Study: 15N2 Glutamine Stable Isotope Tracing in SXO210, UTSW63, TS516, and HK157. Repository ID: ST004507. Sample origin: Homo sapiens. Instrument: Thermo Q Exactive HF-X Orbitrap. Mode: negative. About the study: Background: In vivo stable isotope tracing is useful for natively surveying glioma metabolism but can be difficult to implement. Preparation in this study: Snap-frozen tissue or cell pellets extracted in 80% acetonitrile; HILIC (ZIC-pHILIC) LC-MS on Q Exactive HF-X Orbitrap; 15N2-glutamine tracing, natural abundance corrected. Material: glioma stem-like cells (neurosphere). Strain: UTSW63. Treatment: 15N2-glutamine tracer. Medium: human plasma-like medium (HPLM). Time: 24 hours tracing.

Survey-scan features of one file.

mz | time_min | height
384.893 | 5.47 | 1.0e5
196.983 | 5.47 | 7.6e4
238.910 | 5.47 | 6.7e4
400.867 | 5.47 | 5.4e4
131.071 | 5.47 | 4.0e4
204.970 | 5.49 | 2.6e5
163.072 | 5.49 | 2.3e5
236.918 | 5.49 | 1.6e5
223.093 | 5.49 | 1.2e5
199.049 | 5.49 | 7.8e4
226.068 | 5.49 | 6.9e4
194.940 | 5.49 | 4.3e4
168.949 | 5.51 | 6.1e4
124.974 | 5.51 | 5.3e4
374.919 | 5.51 | 4.9e4
101.042 | 5.51 | 4.1e4
132.012 | 5.53 | 1.9e5
216.990 | 5.53 | 1.0e5
214.015 | 5.53 | 7.5e4
466.896 | 5.53 | 4.9e4
119.037 | 5.53 | 4.2e4
142.996 | 5.53 | 4.2e4
229.048 | 5.54 | 5.4e5
178.051 | 5.54 | 3.7e5
262.048 | 5.54 | 1.7e5
222.030 | 5.54 | 1.3e5
140.985 | 5.54 | 1.3e5
173.082 | 5.54 | 1.2e5
141.021 | 5.54 | 6.5e4
286.067 | 5.54 | 5.7e4
334.895 | 5.54 | 5.6e4
306.083 | 5.54 | 5.0e4
246.074 | 5.56 | 7.7e5
249.049 | 5.56 | 5.2e5
246.981 | 5.56 | 2.8e5
147.045 | 5.56 | 1.8e5
204.064 | 5.56 | 1.4e5
351.132 | 5.56 | 1.2e5
176.983 | 5.56 | 1.1e5
368.012 | 5.56 | 4.8e4
224.027 | 5.56 | 4.1e4
121.031 | 5.58 | 2.1e5
265.023 | 5.58 | 8.5e4
140.986 | 5.60 | 1.8e5
164.032 | 5.60 | 1.0e5
232.979 | 5.60 | 7.3e4
119.011 | 5.60 | 5.7e4
105.017 | 5.60 | 4.1e4
172.958 | 5.62 | 7.7e5
114.980 | 5.62 | 4.5e4
262.955 | 5.64 | 3.7e5
224.830 | 5.64 | 6.6e4
454.111 | 5.64 | 6.2e4
317.148 | 5.64 | 5.1e4
101.042 | 5.66 | 3.9e4
267.073 | 5.68 | 1.5e5
156.993 | 5.68 | 1.1e5
170.079 | 5.68 | 9.7e4
122.022 | 5.68 | 8.1e4
230.051 | 5.68 | 5.3e4
136.999 | 5.70 | 7.8e5
212.090 | 5.70 | 7.4e5
166.054 | 5.70 | 6.3e5
131.084 | 5.70 | 4.3e5
215.065 | 5.70 | 3.4e5
228.064 | 5.70 | 1.7e5
283.164 | 5.70 | 1.1e5
188.046 | 5.70 | 8.5e4
272.098 | 5.70 | 8.0e4
99.009 | 5.70 | 7.1e4
231.038 | 5.70 | 5.5e4
121.039 | 5.70 | 3.9e4
115.003 | 5.72 | 4.5e5
176.092 | 5.72 | 1.3e5
215.032 | 5.72 | 1.0e5
252.083 | 5.72 | 6.7e4
416.898 | 5.72 | 4.2e4
300.106 | 5.74 | 4.2e5
322.088 | 5.74 | 1.5e5
146.082 | 5.74 | 1.4e5
398.083 | 5.74 | 5.9e4
338.062 | 5.74 | 5.9e4
281.099 | 5.74 | 5.0e4
276.943 | 5.74 | 4.6e4
276.062 | 5.74 | 4.5e4
140.986 | 5.76 | 1.9e5
240.085 | 5.76 | 1.8e5
203.023 | 5.76 | 1.4e5
303.081 | 5.76 | 1.2e5
328.984 | 5.76 | 1.1e5
316.080 | 5.76 | 9.8e4
211.965 | 5.76 | 6.7e4
269.212 | 5.76 | 4.2e4
320.997 | 5.76 | 3.8e4
72.993 | 5.78 | 6.5e5
181.009 | 5.78 | 3.1e5
71.014 | 5.78 | 7.6e4
243.080 | 5.78 | 7.3e4
172.958 | 5.80 | 7.4e5
87.045 | 5.80 | 6.9e5
